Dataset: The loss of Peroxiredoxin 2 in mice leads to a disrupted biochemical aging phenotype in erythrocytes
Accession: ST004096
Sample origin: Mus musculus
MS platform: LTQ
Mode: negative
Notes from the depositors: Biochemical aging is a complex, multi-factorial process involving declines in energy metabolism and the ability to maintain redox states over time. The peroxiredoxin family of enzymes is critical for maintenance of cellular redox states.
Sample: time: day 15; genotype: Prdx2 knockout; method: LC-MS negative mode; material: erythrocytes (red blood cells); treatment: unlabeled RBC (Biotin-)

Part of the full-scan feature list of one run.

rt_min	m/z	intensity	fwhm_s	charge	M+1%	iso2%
5.08	811.5	2.4e3	4	-	-	-
5.08	288.2	1.9e3	4	-	-	-
5.08	430.4	1.7e3	4	-	-	-
5.08	566.2	1.6e3	3	-	-	-
5.08	463.8	1.6e3	5	-	-	-
5.08	462.3	1.5e3	3	-	-	-
5.08	478.5	1.5e3	4	-	-	-
5.08	646.5	1.4e3	3	-	-	-
5.08	714.3	1.3e3	3	-	-	-
5.08	610.8	1.3e3	6	-	-	-
5.09	400.9	5.2e3	3	-	-	-
5.09	422.7	4.9e3	3	-	-	-
5.09	403.1	4.6e3	5	-	-	-
5.09	544.2	2.1e3	3	-	-	-
5.09	684.3	1.9e3	6	-	-	-
5.09	273.9	1.4e4	1	-	-	-
5.09	266.4	1.1e4	2	-	-	-
5.09	265.3	6.5e3	2	-	-	-
5.09	373.3	5.2e3	3	-	-	-
5.09	398.6	5.0e3	4	-	-	-
5.09	372.4	4.7e3	6	-	-	-
5.09	386.7	2.6e3	3	-	-	-
5.09	532.9	2.0e3	3	-	-	-
5.09	322.3	1.9e3	4	-	-	-
5.09	856.5	1.6e3	6	-	-	-
5.09	492.6	1.5e3	5	-	-	-
5.09	699.3	1.3e3	7	-	-	-
5.10	206.3	8.2e3	3	-	-	-
5.10	391.0	3.8e3	4	-	-	-
5.10	424.3	2.3e3	2	-	-	-
5.10	436.1	2.2e3	3	-	-	-
5.10	511.4	1.8e3	6	-	-	-
5.10	750.3	1.7e3	3	-	-	-
5.10	698.4	1.4e3	4	-	-	-
5.10	471.9	1.3e3	3	-	-	-
5.11	344.2	1.2e4	2	-	-	-
5.11	144.3	7.7e3	19	-	-	-
5.11	205.2	5.8e3	11	-	-	-
5.11	376.4	4.0e3	3	-	-	-
5.11	154.2	3.1e3	18	-	-	-
5.11	416.5	2.9e3	5	-	-	-
5.11	455.6	2.4e3	4	-	-	-
5.11	500.5	2.4e3	3	-	-	-
5.11	791.3	2.3e3	3	-	-	-
5.11	438.3	1.8e3	5	-	-	-
5.11	563.8	1.7e3	3	-	-	-
5.11	349.4	1.6e3	2	-	-	-
5.11	529.2	1.5e3	3	-	-	-
5.12	337.1	1.1e4	3	-	-	-
5.12	728.2	1.1e4	2	1	33	-
5.12	414.4	4.3e3	4	-	-	-
5.12	556.4	2.3e3	2	-	-	-
5.12	847.8	1.9e3	4	-	-	-
5.12	842.0	1.7e3	2	-	-	-
5.12	569.5	1.4e3	5	-	-	-
5.12	571.2	1.4e3	6	-	-	-
5.12	466.5	1.4e3	5	-	-	-
5.12	564.5	1.4e3	7	-	-	-
5.12	491.8	1.4e3	6	-	-	-
5.12	876.2	1.3e3	3	-	-	-
5.12	524.8	5.0e3	2	-	-	-
5.12	808.2	4.6e3	6	1	59	-
5.12	336.2	4.1e3	5	-	-	-
5.12	554.6	4.0e3	3	-	-	-
5.12	374.3	2.9e3	7	-	-	-
5.12	413.5	2.9e3	3	-	-	-
5.12	441.8	2.4e3	3	-	-	-
5.12	523.7	2.2e3	5	-	-	-
5.12	734.3	1.9e3	6	-	-	-
5.12	608.3	1.8e3	3	-	-	-
5.12	464.4	1.6e3	6	-	-	-
5.12	786.5	1.5e3	8	-	-	-
5.12	479.1	1.4e3	4	-	-	-
5.13	357.2	1.3e4	2	-	-	-
5.13	451.0	2.0e3	3	-	-	-
5.13	667.7	1.4e3	3	-	-	-
5.14	273.2	4.9e3	4	-	-	-
5.14	712.4	4.5e3	3	1	42	-
5.14	418.5	4.3e3	7	-	-	-
5.14	392.7	4.3e3	4	-	-	-
5.14	760.6	3.0e3	3	-	-	-
5.14	517.3	2.6e3	3	-	-	-
5.14	496.4	2.4e3	7	-	-	-
5.14	483.6	1.8e3	5	-	-	-
5.14	444.1	1.8e3	4	-	-	-
5.14	716.5	1.5e3	3	-	-	-
5.14	264.3	8.8e3	2	-	-	-
5.14	292.2	8.4e3	4	-	-	-
5.14	333.4	7.6e3	11	-	-	-
5.14	394.5	6.9e3	2	-	-	-
5.14	412.3	4.3e3	3	-	-	-
5.14	352.2	2.8e3	9	-	-	-
5.14	736.1	2.0e3	5	-	-	-
5.14	304.3	2.0e3	9	-	-	-
5.15	376.0	1.4e4	3	-	-	-
5.15	390.1	1.1e4	2	-	-	-
5.15	389.3	7.7e3	3	-	-	-
5.15	764.4	7.5e3	3	-	-	-
5.15	398.9	4.1e3	2	-	-	-
5.15	501.2	4.0e3	2	-	-	-
5.15	439.4	2.9e3	5	-	-	-
5.15	322.7	2.7e3	5	-	-	-
5.15	868.2	1.5e3	7	1	70	-
5.15	680.3	1.3e3	3	-	-	-
5.16	362.3	9.0e3	4	-	-	-
5.16	321.6	3.3e3	5	-	-	-
5.16	502.3	2.3e3	3	-	-	-
5.16	580.3	2.2e3	5	-	-	-
5.16	563.3	2.1e3	4	-	-	-
5.16	463.4	1.7e3	2	-	-	-
5.16	512.7	1.6e3	5	-	-	-
5.16	528.4	1.6e3	3	-	-	-
5.16	527.6	1.3e3	6	-	-	-
5.17	726.3	1.3e4	3	1	68	-
5.17	400.9	7.8e3	5	-	-	-
5.17	366.6	5.9e3	5	-	-	-
5.17	340.3	3.8e3	3	-	-	-
5.17	427.2	3.1e3	3	-	-	-
5.17	658.3	2.9e3	2	-	-	-
5.17	426.3	2.6e3	4	-	-	-
5.17	428.3	2.2e3	10	-	-	-
5.17	522.8	2.2e3	4	-	-	-
5.17	437.3	2.1e3	6	-	-	-
5.17	576.2	1.9e3	5	-	-	-
5.17	748.3	1.8e3	2	-	-	-
5.17	266.4	1.2e4	2	-	-	-
5.17	291.2	1.1e4	6	-	-	-
5.17	377.8	1.1e4	2	-	-	-
5.17	265.3	8.9e3	2	-	-	-
5.17	656.2	6.6e3	3	-	-	-
5.17	408.7	2.3e3	6	-	-	-
5.17	470.4	1.4e3	3	-	-	-
5.17	672.1	1.4e3	5	-	-	-
5.18	756.2	7.4e3	3	-	-	-
5.18	488.5	3.0e3	5	-	-	-
5.18	758.3	2.0e3	6	-	-	-
5.19	359.5	9.7e3	4	-	-	-
5.19	373.8	5.2e3	5	-	-	-
5.19	296.3	4.5e3	9	-	-	-
5.19	324.4	4.3e3	7	-	-	-
5.19	438.9	4.2e3	4	-	-	-
5.19	287.4	3.9e3	6	-	-	-
5.19	486.2	3.7e3	2	-	-	-
5.19	456.6	3.2e3	3	-	-	-
5.19	847.2	3.2e3	6	-	-	-
5.19	450.2	2.2e3	3	-	-	-
5.19	759.3	1.7e3	3	-	-	-
5.19	577.3	1.6e3	5	-	-	-
5.19	355.2	1.4e4	2	1	38	-
5.19	462.5	8.2e3	2	-	-	-
5.19	416.2	6.5e3	3	-	-	-
5.19	458.3	2.1e3	5	-	-	-
5.19	549.5	2.1e3	3	-	-	-
5.19	546.3	2.0e3	5	-	-	-
5.19	514.5	1.4e3	3	-	-	-
5.19	844.4	1.3e3	7	-	-	-
5.20	223.2	8.0e3	7	-	-	-
5.20	460.4	5.4e3	2	-	-	-
5.20	461.3	4.6e3	6	-	-	-
5.20	262.5	2.4e3	4	-	-	-
5.20	541.6	2.0e3	3	-	-	-
5.20	842.3	2.0e3	4	-	-	-
5.20	437.0	1.6e3	4	-	-	-
5.21	221.3	1.1e4	2	-	-	-
5.21	384.5	7.7e3	2	-	-	-
5.21	807.9	7.4e3	5	-	-	-
5.21	406.3	7.2e3	2	-	-	-
5.21	354.2	6.3e3	4	-	-	-
5.21	338.2	6.1e3	3	-	-	-
5.21	230.2	4.8e3	8	-	-	-
5.21	463.0	4.6e3	3	-	-	-
5.21	475.5	4.4e3	2	-	-	-
5.21	193.2	3.8e3	7	-	-	-
5.21	835.3	2.8e3	4	-	-	-
5.21	498.4	2.5e3	3	-	-	-
5.21	877.8	2.5e3	5	-	-	-
5.21	424.5	9.9e3	2	-	-	-
5.21	363.3	8.3e3	3	-	-	-
5.21	678.1	5.6e3	3	-	-	-
5.21	777.7	5.0e3	2	-	-	-
5.21	795.1	4.5e3	6	1	53	-
5.21	746.4	3.4e3	3	-	-	-
5.21	856.4	2.4e3	2	-	-	-
5.21	670.1	1.8e3	2	-	-	-
5.22	245.1	6.5e3	2	-	-	-
5.22	427.3	6.0e3	3	-	-	-
5.22	506.4	4.8e3	4	-	-	-
5.22	140.3	3.2e3	17	-	-	-
5.22	246.2	3.1e3	4	-	-	-
5.22	734.4	2.1e3	2	-	-	-
5.23	489.4	1.2e4	3	1	39	-
5.23	479.1	1.1e4	3	-	-	-
5.23	360.3	9.8e3	2	-	-	-
5.23	833.2	6.5e3	3	-	-	-
5.23	428.3	4.9e3	3	-	-	-
5.23	508.9	4.8e3	4	-	-	-
5.23	258.4	4.3e3	5	-	-	-
5.23	422.4	2.9e3	4	-	-	-
5.23	505.2	2.8e3	3	-	-	-
5.23	776.5	2.2e3	3	-	-	-
